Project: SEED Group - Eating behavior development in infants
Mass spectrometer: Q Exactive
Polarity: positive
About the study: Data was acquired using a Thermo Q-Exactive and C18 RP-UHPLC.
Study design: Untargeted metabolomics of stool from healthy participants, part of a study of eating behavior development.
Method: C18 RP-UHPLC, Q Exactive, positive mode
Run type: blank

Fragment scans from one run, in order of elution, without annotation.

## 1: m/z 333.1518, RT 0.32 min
m/z,abundance
67.0094,2
69.0588,1
84.9599,3
105.0331,2
135.0030,12
149.0598,32
149.1142,2
150.0633,4
227.2016,16
232.9287,3
304.8924,2
314.8784,9
316.0099,2
319.3835,4
321.3850,3
331.3672,2
333.1518,100

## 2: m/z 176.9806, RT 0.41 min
m/z,abundance
55.9349,2
56.9653,10
74.9758,1
78.9973,1
80.0498,1
84.9598,10
88.9527,2
88.9685,2
97.0077,9
98.9756,1
100.9910,3
102.9703,3
106.9920,11
107.9507,1
112.9909,3
116.9862,1
119.0018,3
125.0026,26
125.9612,1
128.9507,9
130.0653,1
131.0016,18
135.9452,4
146.9614,6
149.0123,57
150.0155,1
153.9560,3
158.0031,6
158.9714,3
158.9963,1
161.9580,1
167.0229,15
172.9524,1
174.9851,7
176.9808,100

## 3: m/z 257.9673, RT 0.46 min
m/z,abundance
84.9598,3
230.9300,12
234.9518,100
235.9511,7
248.9405,36
252.9627,6
257.9676,12

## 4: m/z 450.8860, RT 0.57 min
m/z,abundance
186.8029,3
197.0784,3
308.8336,3
379.0712,3
393.3310,3
414.8647,100
415.8629,15
432.8721,19
449.2644,4

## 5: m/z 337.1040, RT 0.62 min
m/z,abundance
73.0290,2
84.9601,2
98.9901,2
123.1170,2
127.8816,2
234.9523,3
260.0165,2
267.0929,2
272.1752,2
272.8848,3
279.1041,2
280.9186,2
286.9327,2
288.8928,3
290.8961,83
291.8951,17
295.9184,2
296.9162,4
308.9070,72
309.9065,11
314.8809,2
314.9270,3
318.9052,28
319.9040,8
326.9218,2
327.8834,3
337.1042,100

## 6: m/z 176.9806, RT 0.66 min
m/z,abundance
55.9349,2
56.9652,10
84.9598,10
88.9527,2
88.9684,1
97.0077,5
98.9752,2
100.9909,3
102.9703,3
106.9919,6
112.9909,2
119.0017,2
120.9811,1
125.0025,15
125.9609,1
128.9508,6
131.0016,14
131.0171,2
135.9454,2
146.9613,5
149.0122,47
153.9559,2
158.0027,3
158.9711,2
158.9961,1
162.9747,1
167.0227,12
174.9850,6
176.9807,100

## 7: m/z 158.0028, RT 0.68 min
m/z,abundance
55.9349,6
78.9972,7
84.0808,2
84.9598,4
97.0076,39
106.9919,42
111.9684,2
112.0756,2
112.1120,4
125.0025,100
128.9507,7
135.9454,4
146.9613,5
153.9559,2

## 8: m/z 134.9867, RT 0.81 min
m/z,abundance
56.9652,4
73.0286,3
78.9972,11
88.9526,12
91.0542,3
97.0076,100
106.9632,3
106.9919,9
107.0007,2
124.9738,3
125.0025,23

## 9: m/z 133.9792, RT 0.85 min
m/z,abundance
56.9653,6
69.0338,3
73.0287,2
78.9972,14
84.9597,2
86.9558,2
86.9927,4
87.0997,3
88.9526,16
92.9496,5
97.0076,100
97.0278,2
105.0033,13
106.0040,3
106.9631,4
106.9920,10
107.0007,2
111.0204,3
123.0138,4
124.9739,13
125.0025,23
133.9792,53

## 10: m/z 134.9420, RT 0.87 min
m/z,abundance
56.9652,3
73.0287,3
78.9972,13
88.9526,16
97.0076,100
106.9631,4
106.9920,9
107.0007,2
124.9739,5
125.0025,24

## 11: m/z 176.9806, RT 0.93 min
m/z,abundance
55.9349,1
56.9652,12
74.9755,2
84.9598,28
88.9525,1
97.0077,2
98.9755,2
100.9910,4
102.9702,6
106.9919,2
112.9910,3
119.0016,3
120.9809,2
125.0026,4
128.9508,4
131.0015,17
131.0172,2
135.9453,2
146.9614,3
149.0122,58
152.9526,3
153.9555,1
158.9705,3
167.0227,15
170.9633,11
174.9850,6
176.9807,100

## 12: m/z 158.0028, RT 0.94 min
m/z,abundance
55.9349,13
56.9652,4
67.0546,2
69.0703,3
72.9374,2
78.9972,7
84.0809,5
84.9598,14
88.9684,3
90.9477,2
95.0491,3
97.0076,38
97.0648,2
98.0599,2
102.9703,3
106.9919,42
107.9505,2
111.9683,3
112.0756,6
112.1120,8
116.0707,2
116.9857,3
125.0025,100
125.9609,4
128.9506,14
131.0015,5
134.9960,3
135.9453,6
140.0705,2
140.1069,3
146.9613,9
149.0122,4
153.9560,5

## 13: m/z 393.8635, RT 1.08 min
m/z,abundance
53.9515,5
75.0733,5
135.1507,6
315.8857,8
317.8457,10
335.8565,11
338.8686,46
347.8567,100
356.8777,26
357.8410,7
365.8656,41
366.8637,87
375.8517,92
384.8744,48
393.8618,44

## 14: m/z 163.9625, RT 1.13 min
m/z,abundance
55.9348,4
56.9652,4
69.0338,4
71.0494,3
73.0286,2
75.0442,4
79.0212,2
83.0129,3
83.0492,5
84.9598,21
90.9477,5
96.9951,6
97.0078,3
98.9754,6
99.0440,4
101.0598,3
102.9702,6
105.0333,3
105.0699,3
116.9516,3
116.9859,7
117.0545,6
118.9672,5
119.9752,5
122.0599,5
124.9739,19
132.9566,2
133.9792,100
134.9783,6
134.9964,10
135.0074,3
136.0757,5
136.9536,3
142.9845,30
154.9572,9
163.9625,38

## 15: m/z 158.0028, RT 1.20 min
m/z,abundance
55.9349,6
78.9971,7
84.0808,2
84.9598,2
97.0076,39
106.9919,41
112.0756,2
112.1120,4
125.0025,100
128.9506,6
135.9454,3
146.9612,4
153.9559,2

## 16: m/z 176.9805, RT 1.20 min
m/z,abundance
55.9348,2
56.9653,10
74.9757,1
78.9975,1
84.9598,12
88.9525,3
88.9686,1
90.9476,1
97.0076,4
98.9755,1
100.9910,2
102.9704,2
106.9919,8
112.9910,2
116.9861,1
119.0018,2
120.9809,1
125.0025,16
125.9611,1
128.9507,5
131.0016,13
131.0179,2
135.9453,2
146.9612,4
149.0122,43
153.9559,1
158.0031,3
158.9705,3
158.9964,1
162.9745,1
167.0228,12
172.9526,2
174.9849,6
176.9807,100

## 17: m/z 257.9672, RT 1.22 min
m/z,abundance
84.9599,2
230.9301,13
234.9517,100
235.9512,6
248.9404,33
252.9626,7
257.9676,12

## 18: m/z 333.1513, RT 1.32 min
m/z,abundance
51.0440,2
78.0815,2
89.9067,3
92.8576,2
135.0028,14
149.0599,25
150.0628,9
227.2009,21
233.1586,2
302.8972,2
314.8767,10
318.8783,3
320.8872,4
333.1521,100

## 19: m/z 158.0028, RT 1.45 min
m/z,abundance
55.9349,3
78.9972,7
97.0076,39
106.9919,43
125.0025,100
128.9506,2

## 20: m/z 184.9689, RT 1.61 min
m/z,abundance
56.9652,2
84.9598,100
102.9702,21
120.9808,9
125.9862,9
126.0549,5
126.0914,4
134.0124,3
143.9968,22
162.0074,13
174.9849,11
184.9693,38

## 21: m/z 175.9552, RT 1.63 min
m/z,abundance
56.9653,7
78.9971,4
84.9598,12
87.0441,5
97.0076,22
100.9910,2
102.9702,2
106.9919,39
125.0025,100
128.9509,3
131.0016,5
146.9612,3
148.0184,4
149.0122,17
154.9574,4
158.0029,27
161.9582,3
163.9626,15
166.0293,2
167.0228,3
172.9683,4
175.9552,3

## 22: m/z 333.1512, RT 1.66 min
m/z,abundance
57.9097,2
135.0030,15
149.0598,54
150.0632,5
187.8344,3
227.2006,20
245.9923,3
278.2308,3
307.2635,3
314.8787,6
321.8890,3
330.7869,3
333.1514,100

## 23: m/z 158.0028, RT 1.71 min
m/z,abundance
55.9348,3
78.9971,8
97.0076,39
106.9919,43
125.0024,100
128.9505,3
158.0029,2

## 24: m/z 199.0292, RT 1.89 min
m/z,abundance
74.0967,3
78.9972,2
84.9597,9
97.0076,10
106.9919,29
125.0025,65
156.9743,8
158.0029,32
166.9502,2
174.9849,100
175.9555,6
175.9843,12
176.0132,19
176.9804,13
179.9903,5
184.9604,4

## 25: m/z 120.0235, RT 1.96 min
m/z,abundance
56.9653,10
60.0449,2
60.9582,2
60.9868,3
73.0842,3
78.9972,11
79.0180,4
84.9597,6
88.0232,8
91.0542,2
97.0076,67
97.0282,5
98.0124,3
102.0130,6
108.0387,2
120.0236,100

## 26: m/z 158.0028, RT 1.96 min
m/z,abundance
78.9972,12
97.0076,38
106.9919,54
125.0025,100
158.0029,2

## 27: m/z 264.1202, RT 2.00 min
m/z,abundance
57.0703,2
59.0492,2
77.0481,2
84.9597,13
87.0438,5
90.9767,2
96.0810,2
116.0926,3
123.1169,3
124.0751,3
135.0028,39
154.9949,17
173.0057,100
180.0266,5
184.9704,8
196.0204,3
218.9821,3
222.9003,3
222.9624,3
223.0938,10
223.9298,3
232.9326,11
236.9679,3
240.9133,3
240.9962,3
241.1047,84
242.1055,5
245.9351,18
246.1104,13
246.9338,10
260.9178,3
264.1201,36

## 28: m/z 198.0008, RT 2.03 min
m/z,abundance
97.0076,5
106.9919,19
125.0025,43
156.9743,8
158.0029,23
174.9849,100
175.9847,3
176.0133,13
179.9902,4
198.0008,39

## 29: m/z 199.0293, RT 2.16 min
m/z,abundance
74.0967,8
78.9971,3
84.9598,3
97.0076,15
100.0756,2
106.9919,46
125.0025,100
158.0029,46
174.9850,16
176.0133,28
176.9810,3

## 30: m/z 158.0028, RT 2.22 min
m/z,abundance
78.9972,7
84.0808,3
90.9766,12
97.0076,39
102.0913,3
106.9919,40
112.0756,3
112.1120,6
125.0025,100
148.0184,2

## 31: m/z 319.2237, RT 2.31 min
m/z,abundance
60.0448,6
64.0789,3
66.9073,2
71.9014,3
243.2378,3
278.9039,19
300.8849,6
319.2239,100

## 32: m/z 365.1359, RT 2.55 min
m/z,abundance
90.9764,1
100.0804,1
199.1693,1
227.1999,1
243.0992,4
300.8838,16
301.8848,2
365.1360,100

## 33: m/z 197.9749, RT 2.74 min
m/z,abundance
61.0566,2
62.9821,100
90.9765,3
109.0320,2
129.9875,70
162.0908,3
174.9932,4

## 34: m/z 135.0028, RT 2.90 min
m/z,abundance
64.9277,49
76.1086,11
80.0229,11
105.0699,100
106.0732,12
123.9647,47
135.0027,19

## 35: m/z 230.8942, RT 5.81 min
m/z,abundance
72.0810,2
75.0339,2
80.9482,2
90.9766,8
107.0591,2
108.9502,2
148.0872,17
149.0707,2
184.8889,100
185.8887,4

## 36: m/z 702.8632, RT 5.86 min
m/z,abundance
90.9766,48
158.9641,55
226.9515,100
294.9379,4
362.9260,12
430.9127,3

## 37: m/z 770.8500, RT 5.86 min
m/z,abundance
90.9766,45
158.9641,49
226.9515,100
362.9262,14
430.9125,3

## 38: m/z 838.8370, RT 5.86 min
m/z,abundance
90.9766,39
158.9642,53
226.9516,100
294.9370,2
362.9264,20
430.9132,12

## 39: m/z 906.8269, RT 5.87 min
m/z,abundance
90.9766,38
158.9640,54
226.9516,100
362.9247,17
430.9138,9
454.4129,2
708.3478,3
712.7648,2

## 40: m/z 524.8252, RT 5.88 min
m/z,abundance
114.0561,2
184.8888,100
185.8109,2
252.8510,4
252.8761,93
253.8755,2
265.0934,3
320.8636,49
321.8643,3
